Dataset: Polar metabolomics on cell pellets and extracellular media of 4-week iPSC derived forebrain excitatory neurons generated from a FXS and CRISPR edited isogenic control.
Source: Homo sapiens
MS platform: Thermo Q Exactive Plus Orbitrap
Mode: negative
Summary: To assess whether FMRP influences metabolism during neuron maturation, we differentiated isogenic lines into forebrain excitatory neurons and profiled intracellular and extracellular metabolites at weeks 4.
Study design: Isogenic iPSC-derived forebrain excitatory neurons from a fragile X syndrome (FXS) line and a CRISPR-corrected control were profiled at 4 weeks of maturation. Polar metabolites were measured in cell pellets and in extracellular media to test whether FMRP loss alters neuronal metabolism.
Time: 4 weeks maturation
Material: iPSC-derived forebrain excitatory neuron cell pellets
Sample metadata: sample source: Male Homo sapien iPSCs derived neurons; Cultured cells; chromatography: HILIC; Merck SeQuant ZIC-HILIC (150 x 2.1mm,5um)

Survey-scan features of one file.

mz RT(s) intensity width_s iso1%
136.990 231 1.6e5 22 -
228.089 231 1.6e5 10 18
243.100 231 1.0e5 4 -
118.004 231 8.4e4 19 -
190.062 231 6.8e4 14 -
185.111 231 6.0e4 42 -
227.068 231 5.3e4 22 -
239.105 231 1.1e5 10 -
255.100 231 9.0e4 11 -
222.077 231 6.9e4 36 -
132.019 232 1.7e5 25 -
188.057 232 1.6e5 29 -
117.020 232 1.6e5 22 -
177.041 232 1.0e5 19 -
248.080 232 1.0e5 77 -
149.035 232 8.5e4 33 -
125.071 232 8.5e4 69 -
149.054 232 8.1e4 29 -
152.082 232 6.7e4 28 -
218.068 232 6.6e4 22 -
187.073 232 6.1e4 22 -
212.057 232 6.1e4 13 -
106.044 232 6.1e4 32 -
168.041 232 5.8e4 6 -
168.049 232 5.6e4 46 -
218.114 235 6.4e4 7 -
134.046 242 4.7e5 43 -
218.113 244 7.5e4 6 -
187.073 245 5.3e4 7 -
149.082 247 6.8e4 10 -
136.014 247 6.3e4 20 -
84.019 247 5.3e4 14 -
168.077 247 5.3e4 10 -
94.003 248 2.1e5 7 -
115.014 248 1.3e5 7 -
92.974 248 9.6e4 20 -
100.998 248 8.9e4 7 -
97.003 248 7.6e4 19 -
189.041 248 6.6e4 14 -
212.058 248 5.7e4 13 -
123.030 248 5.3e4 14 -
138.019 251 5.8e4 129 -
227.107 251 5.5e4 9 -
117.018 252 1.9e5 49 -
132.011 252 5.7e4 26 -
189.004 254 1.1e5 19 -
218.113 254 1.1e5 19 -
112.970 254 6.7e4 12 -
126.904 257 6.3e4 124 -
125.023 257 5.3e4 10 -
90.026 257 5.3e4 13 -
240.085 258 4.0e5 42 9
217.119 258 6.1e4 35 -
193.072 260 2.0e5 104 -
107.037 260 1.5e5 10 -
230.105 260 1.4e5 3 -
172.070 260 1.0e5 9 -
140.071 260 6.5e4 41 -
107.060 260 5.9e4 10 -
88.039 261 4.9e5 58 -
262.068 261 1.7e5 42 -
149.082 261 6.1e4 22 -
192.077 261 5.6e4 9 -
163.051 261 5.5e4 14 -
220.084 261 5.3e4 6 -
221.006 261 7.4e4 22 -
146.081 262 2.6e5 49 -
220.107 262 1.6e5 35 -
76.987 262 1.4e5 6 -
208.976 262 1.1e5 12 -
118.004 262 8.2e4 14 -
187.073 262 8.0e4 19 -
155.045 262 7.9e4 59 -
244.084 262 7.8e4 19 -
144.019 262 7.4e4 9 -
135.038 262 7.0e4 41 -
181.071 262 6.2e4 72 -
124.059 262 6.0e4 29 -
139.062 262 5.7e4 12 -
149.054 262 5.6e4 10 -
117.020 264 1.5e5 6 -
459.197 264 1.3e5 19 -
199.073 264 1.2e5 38 -
147.055 264 8.8e4 33 -
143.035 264 8.0e4 14 -
141.030 264 7.0e4 42 -
189.041 264 6.4e4 20 -
318.029 264 5.6e4 30 -
190.062 264 5.4e4 6 -
134.054 264 5.3e4 6 -
438.218 264 1.5e5 26 -
243.081 265 2.0e5 35 -
259.120 265 1.8e5 43 -
303.081 265 5.5e4 45 -
268.096 265 5.4e4 4 -
251.079 265 5.3e4 14 -
130.050 267 3.8e5 40 -
400.055 267 1.1e5 31 -
103.998 267 9.4e4 146 -
82.953 268 3.5e5 12 -
322.078 268 2.7e5 36 -
392.069 268 2.2e5 37 -
84.950 268 1.1e5 14 -
258.921 268 7.6e4 36 -
119.035 268 5.8e4 10 -
93.000 268 5.6e4 16 -
218.114 270 1.2e5 13 -
180.041 271 6.5e4 36 -
281.099 273 2.6e5 38 -
343.073 274 3.4e5 33 26
181.050 274 3.1e5 20 -
314.102 274 2.1e5 16 12
210.088 274 1.7e5 36 -
166.017 274 1.5e5 22 -
405.165 274 1.2e5 11 -
309.113 274 1.1e5 28 8
321.081 274 7.2e4 25 -
123.044 275 1.2e5 210 -
435.199 275 8.1e4 16 -
254.080 275 6.9e4 13 -
462.174 275 6.8e4 10 15
106.036 275 6.4e4 7 -
119.043 275 6.3e4 14 -
106.043 275 5.8e4 6 -
164.062 278 1.7e5 16 -
100.998 278 7.8e4 7 -
156.066 278 7.2e4 165 -
143.035 278 7.0e4 7 -
217.091 280 1.3e5 23 -
219.088 280 1.1e5 53 -
190.050 280 6.2e4 11 -
144.029 281 5.1e5 21 -
243.062 281 3.6e5 17 -
164.064 281 3.1e5 9 -
279.039 281 1.5e5 16 -
164.083 281 1.3e5 7 -
197.083 281 1.0e5 26 -
174.055 281 7.1e4 13 -
268.956 281 6.8e4 16 -
144.019 281 6.7e4 6 -
163.039 281 6.0e4 6 -
226.084 281 5.8e4 4 -
235.072 281 1.4e5 14 -
306.058 283 1.6e5 15 -
155.045 283 7.3e4 16 -
126.904 283 7.0e4 26 -
227.108 283 5.3e4 6 -
408.142 284 3.3e5 14 22
538.195 284 1.4e5 14 -
164.085 284 1.4e5 13 -
212.075 284 1.3e5 323 -
210.931 284 9.2e4 14 -
339.060 284 9.0e4 13 -
340.034 284 6.8e4 16 -
125.023 284 5.3e4 7 -
164.064 285 4.9e5 10 -
165.068 285 2.4e5 14 -
164.058 285 1.9e5 6 -
391.126 285 1.3e5 18 -
336.899 285 7.5e4 28 -
161.064 285 7.4e4 10 -
140.034 285 7.2e4 20 -
185.027 285 7.1e4 26 -
107.049 285 5.5e4 23 -
515.107 285 5.5e4 14 -
204.064 287 3.3e5 21 -
76.003 287 2.3e5 11 -
94.003 287 2.1e5 13 -
154.946 287 2.0e5 102 -
232.925 287 1.6e5 17 -
329.050 287 1.4e5 25 -
162.030 287 1.2e5 39 -
185.046 287 9.9e4 56 -
187.073 287 9.2e4 13 -
123.030 287 8.5e4 13 -
96.044 287 8.5e4 43 -
212.057 287 8.3e4 26 -
367.107 287 7.1e4 14 -
375.160 287 7.0e4 17 22
249.049 287 6.9e4 17 -
158.055 287 6.8e4 11 -
132.867 287 6.1e4 17 -
215.104 287 5.6e4 11 -
138.066 288 4.6e5 30 -
114.019 288 4.5e5 55 -
187.062 288 4.4e5 27 -
111.019 288 4.4e5 30 -
214.073 288 3.6e5 17 -
138.030 288 2.9e5 21 -
225.089 288 2.5e5 19 -
158.046 288 2.4e5 17 -
120.019 288 2.3e5 27 -
150.030 288 2.2e5 30 -
156.056 288 2.1e5 24 -
117.020 288 1.9e5 7 -
191.057 288 1.9e5 29 -
142.040 288 1.9e5 10 -
203.093 288 1.8e5 19 -
205.073 288 1.8e5 11 -
140.046 288 1.8e5 11 -
243.100 288 1.8e5 9 -
159.030 288 1.7e5 17 -
151.062 288 1.7e5 21 -
200.057 288 1.7e5 27 -
137.046 288 1.6e5 17 -
239.105 288 1.5e5 13 -
208.934 288 1.5e5 17 -
199.073 288 1.5e5 14 -
135.019 288 1.4e5 87 -
115.014 288 1.4e5 19 -
229.084 288 1.4e5 10 -
76.987 288 1.3e5 7 -
176.046 288 1.3e5 40 -
177.041 288 1.3e5 27 -
267.066 288 1.2e5 23 -
162.055 288 1.2e5 29 -
224.094 288 1.2e5 10 -
72.008 288 1.2e5 31 -
176.057 288 1.2e5 14 -
241.084 288 1.2e5 16 -
172.070 288 1.1e5 19 -
242.105 288 1.1e5 19 -
143.035 288 1.1e5 6 -
172.051 288 1.1e5 21 -
238.128 288 1.1e5 29 -
153.030 288 1.0e5 55 -
232.084 288 1.0e5 10 -
108.044 288 1.0e5 121 -
189.041 288 1.0e5 11 -
203.057 288 9.9e4 27 -
73.016 288 9.5e4 46 -
218.068 288 9.4e4 11 -
215.093 288 9.2e4 40 -
190.062 288 9.0e4 23 -
207.088 288 8.9e4 26 -
125.071 288 8.9e4 23 -
126.030 288 8.5e4 16 -
227.105 288 8.5e4 10 -
108.032 288 8.5e4 17 -
126.055 288 8.3e4 46 -
149.071 288 8.1e4 57 -
141.030 288 8.1e4 14 -
126.019 288 7.9e4 75 -
97.003 288 7.9e4 20 -
269.116 288 7.8e4 16 -
185.118 288 7.8e4 41 -
149.082 288 7.5e4 14 -
119.035 288 7.4e4 9 -
197.057 288 7.2e4 6 -
227.069 288 7.1e4 6 -
187.081 288 7.1e4 29 -
249.090 288 6.7e4 11 -
231.100 288 6.6e4 4 -
227.093 288 6.5e4 8 -
152.071 288 6.4e4 19 -
294.111 288 6.1e4 7 -
270.111 288 5.8e4 6 -
221.068 288 5.8e4 6 -
231.089 288 5.6e4 4 -
241.121 288 5.5e4 9 -
280.096 288 5.4e4 4 -
286.912 288 5.4e4 11 -
238.085 288 5.3e4 6 -
199.037 290 2.1e5 23 -
192.066 290 1.5e5 17 -
438.080 290 1.4e5 23 23
339.039 290 1.3e5 17 -
117.045 290 1.1e5 17 -
227.080 290 8.3e4 17 -
235.134 290 7.7e4 4 -
215.057 290 6.1e4 6 -
244.120 290 5.2e4 9 -
164.065 291 3.8e5 11 -
170.996 291 2.9e5 31 -
135.011 291 2.0e5 21 -
176.071 291 8.5e4 33 -
226.109 291 8.3e4 10 -
146.060 291 7.0e4 16 -
229.072 291 6.4e4 4 -
239.068 291 6.0e4 7 -
188.082 291 5.9e4 7 -
155.107 291 5.6e4 19 -
271.132 291 5.3e4 4 -
116.034 293 2.8e5 31 -
322.093 293 1.1e5 9 -
139.006 293 9.2e4 27 -
136.990 293 9.2e4 31 -
266.152 293 5.3e4 14 -
424.153 294 1.7e5 10 -
146.045 294 1.3e5 21 -
194.905 294 1.1e5 84 -
90.026 295 1.2e5 30 -
481.162 295 8.1e4 13 -
413.053 295 7.4e4 11 -
489.035 297 1.3e5 11 25
218.055 298 1.3e5 14 -
299.066 298 9.8e4 13 -
191.019 298 9.3e4 26 -
226.073 300 1.2e5 14 -
207.088 300 7.5e4 13 -
226.084 300 6.8e4 16 -
131.070 300 5.5e4 11 -
268.096 300 5.4e4 4 -
132.019 301 1.8e5 31 -
456.154 301 1.5e5 11 22
393.154 301 1.1e5 12 13
212.057 301 8.2e4 11 -
97.003 301 8.0e4 14 -
217.073 301 6.6e4 7 -
155.045 301 6.3e4 26 -
124.059 301 6.0e4 20 -
519.155 301 5.9e4 10 -
147.030 303 1.8e5 14 -
94.040 303 1.2e5 39 -
148.062 303 1.2e5 14 -
143.035 303 1.1e5 31 -
79.029 303 1.1e5 20 -
149.054 303 9.4e4 14 -
117.055 303 9.0e4 23 -
126.030 303 7.9e4 27 -
246.100 303 7.3e4 14 -
190.062 303 7.1e4 14 -
109.003 303 7.0e4 13 -
178.073 303 5.4e4 11 -
151.070 304 5.5e4 13 -
196.081 305 1.5e5 17 -
419.043 305 9.4e4 17 -
757.255 305 6.3e4 9 -
159.030 307 1.6e5 14 -
322.069 307 1.4e5 10 -
118.004 307 8.9e4 11 -
119.043 307 7.8e4 13 -
230.068 307 7.8e4 6 -
267.100 307 7.1e4 7 -
234.100 307 5.5e4 4 -
228.089 307 1.9e5 10 4
223.074 307 9.2e4 6 -
110.071 308 4.8e5 21 -
196.063 308 3.1e5 29 -
155.035 308 1.7e5 13 -
196.065 308 1.3e5 6 -
199.062 308 1.2e5 14 -
237.068 308 1.2e5 4 -
185.046 308 1.2e5 17 -
115.029 308 1.1e5 16 -
146.965 308 1.0e5 11 -
218.068 308 9.3e4 23 -
172.051 308 8.8e4 14 -
237.118 308 8.1e4 6 -
257.116 308 8.0e4 20 -
217.083 308 7.8e4 31 -
144.019 308 7.8e4 13 -
132.039 308 7.6e4 14 -
187.073 308 7.3e4 13 -
187.081 308 7.3e4 20 -
192.077 308 6.7e4 7 -
113.060 308 6.4e4 17 -
72.992 308 6.1e4 13 -
181.051 308 5.9e4 10 -
282.111 308 5.9e4 7 -
227.068 308 5.7e4 11 -
136.039 308 5.7e4 20 -
259.068 310 2.7e5 10 -
197.069 310 2.5e5 31 -
201.089 310 1.0e5 6 -
219.077 310 8.7e4 17 -
236.971 310 8.5e4 7 -
80.964 311 4.2e5 9 -
735.271 311 1.0e5 20 -
190.050 311 6.5e4 14 -
222.078 311 6.5e4 7 -
103.039 313 5.1e5 31 -
152.082 313 3.1e5 41 -
96.976 313 1.6e5 99 -
237.131 313 6.5e4 7 -
237.208 313 9.0e4 13 -
160.070 314 8.1e4 6 -
158.126 314 7.1e4 28 -
84.044 314 6.5e4 7 -
225.089 314 2.5e5 4 -
237.054 314 6.1e4 5 -
110.071 315 5.2e5 9 -
237.061 315 7.7e4 6 -
97.044 315 6.0e4 10 -
134.071 317 3.0e5 50 -
208.047 317 8.3e4 31 -
277.071 317 6.0e4 9 -
141.091 317 6.0e4 14 -
86.023 318 4.5e5 17 -
236.975 318 1.9e5 12 -
237.051 318 8.3e4 5 -
151.039 318 6.3e4 6 -
79.955 320 4.6e5 14 -
237.115 320 2.4e5 4 -
237.064 320 2.0e5 7 -
96.968 320 8.0e4 129 -
115.029 320 7.4e4 9 -
237.206 321 1.6e5 11 -
218.104 321 8.9e4 10 -
158.054 321 6.7e4 10 -
